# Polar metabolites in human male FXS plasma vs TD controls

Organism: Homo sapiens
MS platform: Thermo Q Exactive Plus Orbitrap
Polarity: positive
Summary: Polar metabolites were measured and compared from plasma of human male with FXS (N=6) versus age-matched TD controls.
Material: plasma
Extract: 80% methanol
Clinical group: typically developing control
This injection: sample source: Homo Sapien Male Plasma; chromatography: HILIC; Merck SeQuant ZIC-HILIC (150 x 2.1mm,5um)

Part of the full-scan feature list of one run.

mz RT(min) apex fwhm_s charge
199.107 3.36 5.6e5 22 1
250.093 3.36 4.0e5 125 -
119.049 3.36 2.8e5 57 -
160.076 3.36 1.2e5 55 -
550.628 3.36 8.0e4 116 -
111.044 3.36 6.4e4 17 -
280.154 3.38 2.9e5 26 -
179.119 3.38 1.8e5 44 -
82.066 3.38 7.2e4 46 -
208.071 3.38 6.8e4 23 -
259.190 3.38 6.7e4 76 -
154.072 3.38 5.9e4 29 -
178.148 3.38 5.4e4 9 -
140.070 3.40 1.1e5 9 -
250.987 3.40 9.5e4 121 -
193.108 3.40 6.4e4 10 -
215.157 3.40 5.6e4 16 -
251.054 3.40 5.3e4 32 -
88.051 3.40 4.9e4 13 -
163.075 3.40 4.2e4 11 -
150.077 3.43 3.6e5 17 -
178.131 3.43 2.4e5 55 -
210.196 3.43 1.1e5 69 -
104.111 3.43 9.1e4 14 -
92.058 3.43 8.0e4 55 -
126.077 3.43 7.0e4 13 -
228.123 3.43 5.2e4 23 -
178.198 3.43 4.7e4 20 -
178.046 3.43 4.7e4 24 -
103.123 3.45 5.8e4 16 -
213.094 3.45 4.4e4 11 -
188.092 3.47 1.5e5 52 -
147.055 3.47 7.2e4 89 -
135.092 3.47 5.8e4 20 -
263.139 3.47 4.2e4 13 -
122.086 3.50 7.3e4 19 -
161.092 3.50 6.7e4 29 -
184.097 3.50 6.7e4 60 -
140.107 3.50 6.2e4 40 -
129.139 3.50 5.9e4 17 -
206.129 3.50 5.6e4 10 -
246.133 3.52 8.3e4 45 -
112.039 3.52 7.6e4 45 -
200.128 3.52 6.7e4 13 -
84.056 3.52 5.9e4 17 -
161.071 3.55 6.7e4 73 -
207.124 3.55 6.2e4 29 -
178.086 3.55 5.2e4 6 -
270.133 3.55 4.8e4 13 -
166.134 3.55 4.6e4 32 -
201.159 3.55 3.8e4 13 -
266.138 3.57 1.6e5 26 -
229.118 3.57 1.2e5 153 -
383.217 3.57 1.1e5 136 -
89.071 3.57 7.4e4 116 -
209.128 3.57 5.2e4 9 -
177.114 3.57 4.9e4 11 -
208.133 3.59 2.9e5 19 -
126.066 3.59 1.2e5 96 -
405.199 3.59 1.1e5 77 -
178.098 3.59 1.1e5 50 -
140.070 3.59 1.0e5 20 -
270.315 3.59 8.4e4 49 -
93.045 3.59 8.1e4 17 -
119.118 3.59 7.6e4 53 -
122.077 3.59 7.6e4 34 -
167.101 3.59 6.8e4 20 -
129.055 3.59 5.9e4 26 -
230.102 3.59 5.6e4 45 -
132.056 3.59 5.0e4 20 -
104.037 3.59 4.7e4 43 -
98.072 3.62 4.8e5 185 -
178.114 3.62 2.6e5 40 -
195.076 3.62 9.9e4 30 -
239.248 3.62 7.3e4 29 -
175.086 3.62 7.1e4 46 -
207.087 3.62 6.6e4 23 -
421.173 3.62 6.1e4 39 -
175.098 3.62 5.3e4 30 -
168.102 3.62 5.3e4 23 -
122.060 3.62 5.2e4 14 -
492.477 3.62 4.8e4 11 -
222.112 3.64 8.7e4 70 -
120.044 3.64 8.5e4 16 -
204.123 3.64 6.6e4 32 -
116.090 3.64 5.9e4 37 -
222.123 3.64 4.6e4 9 -
174.149 3.67 9.4e4 27 -
308.085 3.67 8.5e4 19 -
198.087 3.67 5.3e4 30 -
75.056 3.67 4.7e4 16 -
199.081 3.69 1.4e5 26 -
213.159 3.69 9.0e4 125 -
151.098 3.69 8.7e4 10 -
183.076 3.69 6.2e4 22 -
156.102 3.69 5.8e4 13 -
216.123 3.71 7.1e4 36 -
96.064 3.71 5.2e4 14 -
286.103 3.74 1.0e5 20 -
335.130 3.74 5.1e4 20 -
239.106 3.76 5.2e5 123 -
302.142 3.76 4.9e5 24 1
154.061 3.76 2.7e5 23 -
179.119 3.76 1.1e5 16 -
186.076 3.76 7.2e4 27 -
171.087 3.76 5.6e4 14 -
228.134 3.76 5.3e4 17 -
271.074 3.76 5.0e4 9 -
257.959 3.76 4.8e4 10 -
215.157 3.76 4.6e4 13 -
167.081 3.79 2.4e5 132 -
244.154 3.79 1.9e5 27 -
214.107 3.79 7.3e4 37 -
221.092 3.79 5.6e4 10 -
134.060 3.81 4.7e5 13 -
257.980 3.81 2.2e5 11 -
520.339 3.81 1.9e5 7 -
497.342 3.81 9.4e4 11 -
178.098 3.81 6.4e4 20 -
87.044 3.81 6.3e4 10 -
97.040 3.81 6.1e4 17 -
227.139 3.81 5.4e4 17 -
203.102 3.81 5.3e4 17 -
164.118 3.81 5.0e4 27 -
180.102 3.83 2.0e5 30 -
156.138 3.83 5.8e4 20 -
160.062 3.83 5.6e4 10 -
813.682 3.83 5.3e4 17 -
95.086 3.83 4.0e4 9 -
197.084 3.86 4.0e5 26 -
230.247 3.86 1.9e5 33 -
206.117 3.86 1.7e5 33 -
293.035 3.86 1.7e5 14 -
162.077 3.86 8.7e4 93 -
206.102 3.86 7.8e4 53 -
295.032 3.86 5.3e4 11 -
88.051 3.86 5.1e4 23 -
185.092 3.88 2.7e5 55 -
213.079 3.88 1.6e5 19 -
130.097 3.88 7.5e4 58 -
215.076 3.88 6.4e4 7 -
136.067 3.88 5.8e4 13 -
121.076 3.88 5.6e4 27 -
128.107 3.88 5.2e4 9 -
238.118 3.88 4.3e4 16 -
181.108 3.88 4.3e4 29 -
151.061 3.91 4.6e5 23 -
193.133 3.91 1.4e5 141 -
100.051 3.91 4.7e4 19 -
206.081 3.93 1.2e5 17 -
283.103 3.93 9.7e4 19 -
241.093 3.93 9.6e4 17 -
209.096 3.93 7.4e4 14 -
248.141 3.93 5.7e4 11 -
206.128 3.93 4.6e4 13 -
303.123 3.93 3.9e4 20 -
285.099 3.95 1.5e5 22 -
180.088 3.95 1.4e5 92 -
182.048 3.95 9.0e4 72 -
112.112 3.95 7.2e4 24 -
122.096 3.95 6.8e4 76 -
137.107 3.95 5.3e4 10 -
96.064 3.95 5.3e4 7 -
319.165 3.98 1.7e5 26 -
312.130 3.98 8.8e4 19 -
144.081 3.98 8.1e4 19 -
208.023 3.98 7.0e4 14 -
277.094 3.98 6.8e4 16 -
152.034 3.98 5.7e4 7 -
277.061 4.00 2.8e5 133 -
198.079 4.00 2.3e5 141 -
94.930 4.00 1.4e5 13 -
222.124 4.00 7.7e4 17 -
119.118 4.00 7.1e4 37 -
232.082 4.00 6.8e4 29 -
310.164 4.00 6.7e4 19 -
176.875 4.00 6.3e4 14 -
75.056 4.00 5.1e4 22 -
170.064 4.03 1.5e5 37 -
227.102 4.03 8.6e4 49 -
225.123 4.03 8.5e4 123 -
85.029 4.03 6.2e4 14 -
355.368 4.03 6.0e4 19 -
85.040 4.03 5.4e4 45 -
125.038 4.03 4.6e4 10 -
146.060 4.05 1.6e5 22 -
178.133 4.05 1.5e5 17 -
128.953 4.05 1.5e5 53 -
144.113 4.05 1.2e5 125 -
184.060 4.05 1.0e5 24 -
184.144 4.05 5.6e4 13 -
381.078 4.07 1.0e5 13 -
200.237 4.07 7.8e4 106 -
249.144 4.07 7.3e4 37 -
99.056 4.10 1.7e5 106 -
263.138 4.10 1.6e5 24 -
122.085 4.10 6.5e4 22 -
206.067 4.10 5.0e4 10 -
170.117 4.10 4.3e4 10 -
207.076 4.12 4.9e4 12 -
